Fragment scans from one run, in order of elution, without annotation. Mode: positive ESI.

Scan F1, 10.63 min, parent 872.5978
872.598 | 100
87.046 | 21
203.135 | 10
200.127 | 8
229.146 | 6
145.089 | 5
870.622 | 5
261.175 | 5
870.124 | 4
417.256 | 4
117.094 | 3
258.169 | 3
399.239 | 3
226.957 | 2
319.219 | 2
175.137 | 2
850.107 | 2
341.203 | 2
233.181 | 2
359.208 | 2
844.070 | 2
591.383 | 2
81.034 | 1
157.128 | 1
533.341 | 1
515.332 | 1
707.468 | 1

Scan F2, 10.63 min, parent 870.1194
87.046 | 100
203.132 | 49
870.123 | 22
200.126 | 15
117.094 | 13
145.089 | 12
319.220 | 11
261.177 | 10
175.135 | 10
233.178 | 9
417.247 | 8
226.957 | 8
157.126 | 8
823.555 | 7
81.035 | 7
867.614 | 7
765.509 | 5
362.932 | 5
115.078 | 5
99.083 | 5
430.924 | 5
342.208 | 5
515.324 | 5
533.337 | 5
258.173 | 4
850.625 | 4
534.341 | 4
313.206 | 4
341.201 | 4

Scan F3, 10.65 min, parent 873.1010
873.100 | 100
87.046 | 24
203.132 | 11
870.621 | 7
200.125 | 6
417.257 | 4
870.132 | 4
145.091 | 4
319.216 | 3
261.178 | 3
226.958 | 3
871.123 | 3
229.150 | 3
341.203 | 2
81.031 | 2
649.426 | 2
258.168 | 2
475.305 | 2
88.051 | 2
591.379 | 2
823.555 | 2
362.935 | 2
870.564 | 1
418.259 | 1
359.211 | 1
204.135 | 1
707.474 | 1
573.384 | 1
175.134 | 1
708.473 | 1
115.078 | 1
399.248 | 1

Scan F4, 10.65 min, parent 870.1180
87.046 | 100
203.132 | 32
117.094 | 28
870.124 | 23
200.126 | 18
226.956 | 15
341.201 | 13
261.173 | 13
99.083 | 12
175.137 | 11
457.291 | 11
233.182 | 10
229.151 | 9
823.576 | 9
417.252 | 9
145.088 | 9
157.127 | 8
88.048 | 8
258.168 | 8
533.339 | 8
204.135 | 8
81.034 | 8
319.220 | 8
320.223 | 7
649.433 | 7
475.297 | 6
707.466 | 6
399.246 | 6
867.639 | 5
262.180 | 5
287.191 | 5

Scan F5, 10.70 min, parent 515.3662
515.365 | 100
158.967 | 14
226.957 | 10
90.978 | 7
175.038 | 5
411.281 | 5

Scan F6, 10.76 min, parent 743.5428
87.046 | 100
203.132 | 55
409.278 | 36
186.130 | 31
496.341 | 31
467.319 | 31
200.126 | 28
737.518 | 26
216.927 | 25
380.254 | 24
505.346 | 24
157.128 | 23
447.303 | 23
99.082 | 22
117.091 | 22
525.363 | 20
81.032 | 20
261.173 | 20
475.293 | 18
158.969 | 17
229.146 | 17
742.003 | 17
621.431 | 16
539.362 | 16
438.296 | 16
417.258 | 15
258.173 | 15
496.840 | 15
738.520 | 15
175.137 | 15
649.422 | 15
389.274 | 14
563.405 | 14
90.978 | 14
115.080 | 13
506.353 | 13

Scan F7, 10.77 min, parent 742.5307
87.046 | 100
203.135 | 63
467.318 | 56
563.387 | 52
505.348 | 46
200.129 | 44
175.138 | 42
389.257 | 41
438.796 | 41
216.931 | 39
496.344 | 39
525.365 | 37
447.303 | 36
226.961 | 35
351.234 | 34
679.462 | 33
218.921 | 32
157.127 | 31
380.255 | 31
737.516 | 31
99.083 | 31
117.093 | 31
409.275 | 30
380.755 | 30
739.515 | 30
438.299 | 30
475.301 | 29
417.255 | 28
157.106 | 26
233.183 | 26
158.970 | 25
496.846 | 25
554.890 | 24
583.420 | 24
708.472 | 23
244.171 | 23

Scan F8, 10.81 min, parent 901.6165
901.616 | 100
87.046 | 28
203.132 | 15
226.957 | 7
200.124 | 7
145.089 | 6
899.638 | 6
899.134 | 6
261.175 | 5
117.094 | 4
229.149 | 4
649.423 | 3
319.220 | 3
175.136 | 3
765.517 | 2
341.196 | 2
872.585 | 2
362.936 | 2
157.126 | 2
158.970 | 2
417.258 | 2
823.543 | 2
218.923 | 2
294.945 | 2
258.168 | 1

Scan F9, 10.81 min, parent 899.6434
87.046 | 100
203.134 | 50
899.637 | 28
226.956 | 27
200.126 | 22
145.088 | 20
261.176 | 19
117.093 | 13
81.033 | 13
157.127 | 13
319.215 | 13
341.201 | 11
175.142 | 10
649.430 | 10
216.930 | 9
229.144 | 9
258.171 | 9
881.617 | 8
233.179 | 8
99.082 | 7
352.909 | 7
417.252 | 7
311.303 | 7
897.668 | 7
377.254 | 6
533.337 | 6

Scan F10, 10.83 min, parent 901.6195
901.615 | 100
87.046 | 26
203.133 | 9
899.640 | 8
200.127 | 7
899.135 | 6
226.958 | 5
145.090 | 5
261.175 | 4
417.261 | 4
229.153 | 4
117.093 | 4
157.128 | 3
319.224 | 3
175.136 | 2
204.134 | 2
341.201 | 2
765.517 | 2
216.928 | 2
430.924 | 2
81.033 | 2
823.554 | 2
99.084 | 2
457.282 | 2
475.296 | 2
258.170 | 2
362.935 | 2
359.207 | 1

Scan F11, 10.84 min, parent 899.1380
87.047 | 100
899.142 | 40
203.131 | 39
200.128 | 27
216.930 | 22
226.956 | 21
229.151 | 20
117.093 | 19
145.089 | 15
233.181 | 14
261.179 | 14
457.288 | 14
319.220 | 13
175.139 | 11
475.300 | 10
258.175 | 9
99.085 | 8
362.928 | 8
341.198 | 8
81.032 | 8
157.127 | 8
420.897 | 7
882.611 | 7
765.512 | 6
201.127 | 6

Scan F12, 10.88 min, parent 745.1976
745.195 | 100
87.046 | 13
679.474 | 13
467.316 | 11
438.300 | 10
380.253 | 10
409.279 | 10
226.958 | 10
525.362 | 10
389.258 | 9
621.424 | 9
117.092 | 8
313.210 | 8
496.349 | 8
99.083 | 8
505.348 | 7
737.517 | 7
447.306 | 7
216.927 | 7
583.399 | 6
742.512 | 6
467.817 | 6
563.386 | 6
738.521 | 6
186.128 | 6
157.109 | 6
409.768 | 6
525.869 | 5
554.385 | 5
741.514 | 5
554.885 | 5
233.184 | 5
612.420 | 5
680.475 | 5
438.794 | 5
229.143 | 5

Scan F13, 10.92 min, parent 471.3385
471.337 | 100
469.371 | 6
90.979 | 5

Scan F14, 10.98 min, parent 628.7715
628.772 | 100
226.958 | 30
218.925 | 10
158.968 | 10
625.412 | 8
447.300 | 7
625.920 | 7
313.206 | 6
175.140 | 6
621.423 | 6
90.979 | 6
409.269 | 5
233.178 | 5
342.226 | 4
380.256 | 4
625.321 | 4
389.261 | 4
505.335 | 4
467.316 | 4
117.093 | 4

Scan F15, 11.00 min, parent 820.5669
820.568 | 100
157.126 | 17
226.956 | 15
99.083 | 8
216.926 | 7
215.168 | 6
158.965 | 5
233.181 | 4
438.296 | 4
186.125 | 3
352.903 | 3
243.942 | 3
525.359 | 3
117.094 | 3

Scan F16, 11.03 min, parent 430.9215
158.967 | 100
90.979 | 63
226.957 | 52
429.288 | 28
428.317 | 15

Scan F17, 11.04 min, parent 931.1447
931.139 | 100
87.046 | 23
203.131 | 8
200.124 | 6
928.657 | 6
929.155 | 6
928.153 | 6
261.173 | 5
229.146 | 5
226.958 | 4
309.286 | 4
81.033 | 4
258.172 | 3
145.091 | 3
417.251 | 3
929.629 | 3
475.300 | 2
362.940 | 2
204.135 | 2
341.205 | 2

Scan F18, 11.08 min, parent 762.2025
226.956 | 100
87.046 | 51
216.926 | 30
203.132 | 26
158.970 | 21
90.977 | 17
218.924 | 15
352.904 | 13
261.172 | 13
200.126 | 12
157.130 | 12
475.308 | 12
341.202 | 10
362.939 | 10
229.147 | 10
233.182 | 9
748.518 | 9
175.138 | 7
417.250 | 7

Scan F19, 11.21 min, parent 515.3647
515.364 | 100
158.967 | 18
226.958 | 8
107.968 | 7
90.977 | 6
175.039 | 5
469.323 | 5
513.350 | 4

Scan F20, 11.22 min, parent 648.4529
648.453 | 100
646.440 | 19
646.945 | 17
87.045 | 12
226.956 | 9
158.968 | 8
621.423 | 8
389.259 | 8
409.278 | 7
380.257 | 7
117.095 | 7
447.297 | 6
90.977 | 5
313.203 | 4
423.267 | 4
186.127 | 4
467.320 | 4
496.343 | 4
218.922 | 4
646.875 | 4
429.280 | 4
611.910 | 3

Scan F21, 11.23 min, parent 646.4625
87.046 | 100
117.094 | 79
226.958 | 69
158.968 | 61
447.292 | 61
157.120 | 59
632.102 | 56
621.433 | 47
389.261 | 44
563.381 | 41
632.431 | 40
291.224 | 37
244.173 | 33

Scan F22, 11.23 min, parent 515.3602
515.364 | 100
158.967 | 12
226.956 | 9
242.932 | 7
90.978 | 7
107.970 | 6
243.946 | 5

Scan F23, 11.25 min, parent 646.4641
87.047 | 100
226.955 | 97
621.428 | 78
117.093 | 69
632.100 | 67
505.345 | 66
186.128 | 65
632.437 | 64
447.304 | 60
389.259 | 54
158.968 | 52
409.284 | 51
563.394 | 51
157.125 | 49
525.357 | 48
438.291 | 47
124.091 | 46
533.340 | 46
448.304 | 43
409.776 | 42
90.979 | 40
371.253 | 40
545.381 | 37

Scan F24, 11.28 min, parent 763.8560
763.857 | 100
226.957 | 43
87.046 | 27
216.928 | 19
203.131 | 15
90.979 | 9
158.968 | 8
175.137 | 8
218.922 | 7
294.941 | 6
417.257 | 6
563.385 | 6
229.150 | 5
341.199 | 5
186.131 | 5
157.124 | 5
525.358 | 5
423.271 | 5
117.091 | 5
727.986 | 4
554.389 | 4
744.509 | 4
313.209 | 4
649.423 | 4
714.496 | 4
287.188 | 4
447.298 | 4
505.353 | 4
559.368 | 4

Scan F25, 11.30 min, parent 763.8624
763.857 | 100
226.955 | 54
216.926 | 23
87.046 | 15
218.925 | 14
496.345 | 11
352.903 | 10
475.290 | 9
203.133 | 9
158.968 | 9
233.181 | 7
200.123 | 7
258.166 | 7
417.257 | 7
294.942 | 7
420.886 | 6
115.077 | 6
430.926 | 6
467.319 | 6
423.270 | 6
467.823 | 6
447.300 | 5
438.293 | 5
418.259 | 5
371.248 | 5
727.488 | 5
117.093 | 5

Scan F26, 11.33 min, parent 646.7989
226.955 | 100
621.426 | 76
87.047 | 72
158.970 | 72
632.105 | 57
563.372 | 55
117.093 | 52
447.297 | 50
90.974 | 42
216.927 | 42
351.236 | 40
505.348 | 39
438.303 | 38
641.430 | 36
438.799 | 35
611.905 | 34
371.248 | 34

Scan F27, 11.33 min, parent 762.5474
226.955 | 100
87.046 | 64
216.926 | 45
352.902 | 34
158.966 | 34
420.895 | 25
203.133 | 24
175.135 | 24
229.147 | 20
409.275 | 17
417.252 | 16
117.092 | 15
748.516 | 15
218.925 | 15
525.862 | 15
186.132 | 14
447.305 | 14
679.467 | 14
261.172 | 12
727.489 | 12
233.183 | 12
90.979 | 12
362.935 | 12
467.314 | 12
727.984 | 12
760.524 | 11
438.290 | 11
145.089 | 11
99.082 | 10
467.822 | 10
488.880 | 10
380.248 | 9

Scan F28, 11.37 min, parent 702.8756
226.956 | 100
158.967 | 27
362.935 | 16
90.977 | 14
699.467 | 10
699.965 | 9
294.940 | 9
430.927 | 6
698.959 | 6
87.044 | 4
669.440 | 4
701.125 | 4
227.962 | 4
363.940 | 3
163.002 | 3
669.946 | 3

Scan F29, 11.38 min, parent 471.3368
471.336 | 100
469.325 | 5

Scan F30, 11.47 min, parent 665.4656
226.954 | 100
87.046 | 62
158.966 | 26
663.467 | 19
117.092 | 16
203.131 | 15
233.176 | 15
475.295 | 15
651.449 | 14
311.299 | 14
438.296 | 11
90.976 | 11
651.778 | 10
200.125 | 10
313.197 | 10
554.384 | 10
652.114 | 10
662.411 | 10
662.469 | 9
563.388 | 9
157.104 | 9
365.228 | 9
380.256 | 9

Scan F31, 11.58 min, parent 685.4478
685.443 | 100
226.956 | 11
667.453 | 6
87.046 | 5
683.464 | 5
216.926 | 4
666.783 | 4
158.967 | 4
667.813 | 3

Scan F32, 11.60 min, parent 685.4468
685.444 | 100
226.953 | 8
667.465 | 7
683.462 | 5
243.947 | 5
158.967 | 5
216.928 | 5
87.046 | 4
115.082 | 3

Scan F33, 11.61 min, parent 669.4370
667.797 | 100
667.462 | 93
667.114 | 54
669.437 | 38
666.782 | 37
226.955 | 29
158.966 | 12
87.047 | 7
90.978 | 5
409.771 | 4
447.294 | 3
646.435 | 3
651.451 | 3
621.422 | 3
667.720 | 3
389.261 | 2
467.315 | 2
651.776 | 2
505.343 | 2
409.273 | 2
667.011 | 2
496.843 | 2

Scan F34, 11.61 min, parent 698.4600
226.956 | 100
698.464 | 99
158.967 | 33
559.528 | 17
362.932 | 16
90.977 | 15
87.045 | 12
696.144 | 9
294.945 | 8
696.475 | 8
216.927 | 6
430.927 | 6

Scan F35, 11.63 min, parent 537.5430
282.283 | 100
283.286 | 28
299.310 | 27
281.299 | 19
300.314 | 5
537.539 | 3

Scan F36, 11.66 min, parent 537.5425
282.283 | 100
299.310 | 26
283.286 | 24
281.300 | 16
300.314 | 8
537.539 | 3

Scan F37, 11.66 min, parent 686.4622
686.460 | 100
87.045 | 14
683.461 | 6
475.297 | 6
417.248 | 6
667.453 | 6
158.968 | 5
226.955 | 5
203.130 | 5
229.145 | 5
684.501 | 5
684.462 | 4
200.125 | 4
145.088 | 4
671.125 | 4
667.795 | 3
668.479 | 3
233.174 | 3

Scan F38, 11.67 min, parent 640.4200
640.419 | 100
87.045 | 11
226.955 | 8
298.978 | 8
90.978 | 8
158.969 | 7
216.926 | 7
163.000 | 7
617.423 | 7
133.088 | 6
203.132 | 6
230.984 | 6
637.177 | 6
637.702 | 5

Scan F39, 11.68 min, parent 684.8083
87.046 | 100
226.952 | 76
670.792 | 45
671.460 | 35
203.131 | 32
200.125 | 30
475.294 | 22
158.967 | 22
649.421 | 22
216.926 | 21
343.227 | 20
90.981 | 18
175.133 | 17
481.811 | 16
515.315 | 16

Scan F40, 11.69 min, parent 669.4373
667.798 | 100
667.458 | 91
226.955 | 44
669.441 | 41
667.114 | 38
666.777 | 28
158.967 | 25
87.045 | 10
90.978 | 6
651.785 | 5
362.933 | 4
646.939 | 4
667.265 | 3
496.330 | 3
666.215 | 3

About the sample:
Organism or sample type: Mus musculus
MS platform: maXis
Study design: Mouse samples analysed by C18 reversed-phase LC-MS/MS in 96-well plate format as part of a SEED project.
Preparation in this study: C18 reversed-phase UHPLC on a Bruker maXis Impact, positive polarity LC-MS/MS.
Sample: method: C18 reversed-phase UHPLC, positive mode, maXis Impact
Title: SEED - select analysis files
MassIVE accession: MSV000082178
